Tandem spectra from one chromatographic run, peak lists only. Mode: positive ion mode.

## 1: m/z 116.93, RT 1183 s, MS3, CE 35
68.7423 ... 47%
70.9117 ... 10%
73.0273 ... 28%
98.9949 ... 100%

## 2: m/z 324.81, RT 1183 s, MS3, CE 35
301.6310 ... 56%
306.9339 ... 100%

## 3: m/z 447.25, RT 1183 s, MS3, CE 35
160.0798 ... 7%
171.0669 ... 15%
199.1482 ... 34%
231.2294 ... 87%
248.9079 ... 28%
282.0224 ... 19%
300.2663 ... 4%
360.1750 ... 35%
393.2758 ... 11%
411.3984 ... 63%
429.1851 ... 100%

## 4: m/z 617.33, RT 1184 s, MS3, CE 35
231.3058 ... 4%
342.0382 ... 10%
351.0802 ... 5%
369.2539 ... 5%
429.3513 ... 13%
440.3275 ... 6%
452.2239 ... 12%
581.2355 ... 8%
581.9387 ... 6%
587.4120 ... 16%
599.4015 ... 100%

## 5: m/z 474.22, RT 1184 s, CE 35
144.9899 ... 9%
162.9407 ... 31%
258.9463 ... 6%
271.0997 ... 4%
288.7796 ... 13%
293.9433 ... 37%
306.9618 ... 13%
311.0638 ... 7%
311.8138 ... 42%
324.1516 ... 9%
324.9471 ... 100%
343.0107 ... 61%
419.1832 ... 4%
437.1995 ... 10%
438.3127 ... 7%
455.5345 ... 18%
456.2921 ... 23%

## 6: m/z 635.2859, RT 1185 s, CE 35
429.2897 ... 8%
447.2655 ... 100%
470.3038 ... 11%
488.1829 ... 5%
599.4348 ... 10%
617.4263 ... 31%

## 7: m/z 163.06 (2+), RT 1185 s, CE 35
84.9637 ... 4%
96.9326 ... 6%
102.9601 ... 6%
114.8905 ... 7%
116.8963 ... 75%
126.8333 ... 12%
134.8410 ... 26%
144.8920 ... 100%

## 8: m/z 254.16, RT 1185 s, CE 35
194.0947 ... 100%
195.0663 ... 54%
212.0030 ... 5%
220.1864 ... 8%
237.1598 ... 44%

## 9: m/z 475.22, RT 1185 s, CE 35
146.1553 ... 11%
162.8159 ... 51%
163.8419 ... 10%
177.1971 ... 8%
180.8255 ... 13%
272.0801 ... 8%
289.1592 ... 21%
290.1266 ... 6%
293.9306 ... 24%
294.9839 ... 52%
308.1596 ... 4%
312.2453 ... 17%
312.9625 ... 41%
314.2545 ... 5%
324.9125 ... 100%
325.9566 ... 99%
342.6837 ... 47%
343.8554 ... 61%
351.8026 ... 9%
421.3961 ... 10%
429.2282 ... 14%
438.2791 ... 5%
440.9024 ... 8%
447.7949 ... 5%
456.9728 ... 76%
457.9772 ... 17%
464.4279 ... 12%
466.0059 ... 11%

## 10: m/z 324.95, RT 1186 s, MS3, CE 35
126.9681 ... 80%
229.1065 ... 34%
247.0120 ... 42%
289.3209 ... 100%

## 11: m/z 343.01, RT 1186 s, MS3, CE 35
265.0927 ... 61%
288.7748 ... 100%
324.5252 ... 90%

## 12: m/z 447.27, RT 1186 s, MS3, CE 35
185.0750 ... 4%
199.0669 ... 5%
231.1036 ... 74%
249.1540 ... 65%
282.0664 ... 31%
300.2172 ... 16%
342.3967 ... 5%
360.2403 ... 8%
385.1921 ... 8%
411.1640 ... 100%
429.2176 ... 78%

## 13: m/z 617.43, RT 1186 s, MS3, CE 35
264.0700 ... 6%
268.0818 ... 5%
351.1206 ... 10%
429.1890 ... 23%
452.3469 ... 11%
536.9099 ... 6%
555.3229 ... 11%
558.3351 ... 9%
563.4146 ... 15%
573.1291 ... 6%
581.3527 ... 17%
587.2952 ... 39%
598.7250 ... 16%
599.4557 ... 100%

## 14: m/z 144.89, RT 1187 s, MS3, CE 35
68.8039 ... 24%
70.9872 ... 31%
84.9034 ... 67%
96.8503 ... 8%
98.9310 ... 50%
115.0743 ... 29%
126.9313 ... 100%

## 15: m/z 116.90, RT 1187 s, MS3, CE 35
68.9220 ... 26%
70.9625 ... 31%
93.8589 ... 11%
98.9135 ... 100%

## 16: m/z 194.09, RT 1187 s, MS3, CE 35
96.9848 ... 9%
125.0207 ... 5%
166.0845 ... 100%
177.1502 ... 7%

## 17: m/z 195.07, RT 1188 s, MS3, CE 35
97.9915 ... 7%
124.9616 ... 8%
167.1091 ... 100%

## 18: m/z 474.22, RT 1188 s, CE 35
144.9012 ... 9%
162.9163 ... 29%
271.0570 ... 6%
289.0680 ... 9%
293.9313 ... 46%
307.0336 ... 5%
311.2627 ... 5%
311.9354 ... 48%
324.3938 ... 19%
325.0013 ... 100%
342.9790 ... 66%
419.3840 ... 4%
455.9990 ... 25%

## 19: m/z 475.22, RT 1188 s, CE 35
144.9764 ... 8%
162.8264 ... 35%
164.1598 ... 39%
180.9671 ... 13%
231.1627 ... 9%
270.8483 ... 4%
290.0982 ... 13%
294.0620 ... 26%
294.8825 ... 27%
306.8703 ... 29%
307.9332 ... 20%
311.9813 ... 21%
312.8375 ... 42%
317.3293 ... 5%
324.8031 ... 81%
326.0097 ... 100%
344.3539 ... 4%
419.3793 ... 5%
421.1699 ... 6%
430.0912 ... 22%
439.1882 ... 18%
442.8071 ... 10%
457.3049 ... 56%
466.0562 ... 24%
467.4811 ... 12%

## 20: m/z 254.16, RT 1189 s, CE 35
194.0629 ... 100%
195.0807 ... 57%
212.1190 ... 5%
220.1843 ... 8%
237.1014 ... 44%

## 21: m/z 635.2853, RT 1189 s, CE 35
429.1895 ... 7%
447.3306 ... 100%
452.2775 ... 4%
470.2404 ... 15%
488.2560 ... 12%
599.3110 ... 13%
617.4702 ... 39%

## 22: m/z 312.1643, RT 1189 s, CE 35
132.0283 ... 100%
184.1515 ... 6%
196.8657 ... 7%
222.1738 ... 5%
293.9500 ... 42%
303.0717 ... 7%

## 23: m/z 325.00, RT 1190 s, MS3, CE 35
144.6897 ... 30%
162.8505 ... 100%
258.5037 ... 58%
288.8499 ... 80%
307.2460 ... 41%

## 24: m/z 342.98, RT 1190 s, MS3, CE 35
237.9045 ... 39%
306.9699 ... 30%
324.9300 ... 100%

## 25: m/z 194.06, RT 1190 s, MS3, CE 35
96.9180 ... 8%
166.1103 ... 100%
176.1174 ... 4%

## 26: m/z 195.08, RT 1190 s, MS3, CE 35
97.8712 ... 6%
125.0253 ... 12%
167.1265 ... 100%

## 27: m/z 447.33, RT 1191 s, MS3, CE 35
147.9731 ... 4%
181.0701 ... 4%
199.1460 ... 6%
231.1195 ... 39%
249.0797 ... 74%
282.1705 ... 27%
300.1923 ... 32%
314.3033 ... 6%
332.2822 ... 8%
350.1767 ... 17%
360.1408 ... 7%
385.2604 ... 13%
393.2978 ... 10%
411.3075 ... 100%
429.2144 ... 90%

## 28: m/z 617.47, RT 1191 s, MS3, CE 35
282.2659 ... 5%
360.1650 ... 8%
369.1880 ... 8%
416.0766 ... 6%
429.2674 ... 46%
447.5648 ... 11%
452.2975 ... 21%
558.2126 ... 10%
581.3654 ... 27%
587.1973 ... 26%
599.4185 ... 100%

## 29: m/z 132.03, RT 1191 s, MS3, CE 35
85.9622 ... 100%

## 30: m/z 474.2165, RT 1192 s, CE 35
162.9624 ... 26%
216.9038 ... 8%
289.1276 ... 20%
293.9557 ... 11%
294.9100 ... 18%
307.1931 ... 16%
311.2854 ... 10%
313.1482 ... 16%
325.8960 ... 100%
342.2529 ... 16%
342.9267 ... 59%
343.9480 ... 36%
417.0744 ... 13%
429.3248 ... 4%
433.8154 ... 7%
456.4836 ... 7%
457.2053 ... 13%

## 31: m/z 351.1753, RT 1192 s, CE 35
219.9946 ... 100%

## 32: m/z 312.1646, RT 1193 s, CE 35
132.0349 ... 100%
293.9873 ... 16%

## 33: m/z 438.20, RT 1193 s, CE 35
126.8670 ... 19%
132.0546 ... 100%
145.0308 ... 38%
204.0881 ... 4%
270.9820 ... 5%
288.3434 ... 6%
288.9894 ... 14%
306.2861 ... 14%
307.0372 ... 100%
318.3704 ... 4%
348.0839 ... 17%
391.8875 ... 6%
419.9256 ... 17%

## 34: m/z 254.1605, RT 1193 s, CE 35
194.0862 ... 100%
195.0865 ... 55%
212.2018 ... 5%
220.0775 ... 8%
237.1150 ... 41%

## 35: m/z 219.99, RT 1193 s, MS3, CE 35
130.0517 ... 12%
173.5541 ... 6%
184.0309 ... 35%
202.0138 ... 100%

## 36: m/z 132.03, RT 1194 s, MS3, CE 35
85.9592 ... 100%

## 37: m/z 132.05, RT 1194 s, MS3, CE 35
85.9017 ... 100%

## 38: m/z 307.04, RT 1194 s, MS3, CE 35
144.8421 ... 100%
258.0518 ... 43%
289.2081 ... 28%

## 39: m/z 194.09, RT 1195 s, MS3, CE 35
97.0099 ... 6%
166.1267 ... 100%

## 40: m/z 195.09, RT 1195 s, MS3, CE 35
97.8918 ... 9%
125.0124 ... 12%
167.1400 ... 100%

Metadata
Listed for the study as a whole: food metagenome, blank sample
Mass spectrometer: LTQ-FT (Thermo Fisher Scientific)
This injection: food: Lactic acid bacteria beverages; organism: food metagenome
Dataset: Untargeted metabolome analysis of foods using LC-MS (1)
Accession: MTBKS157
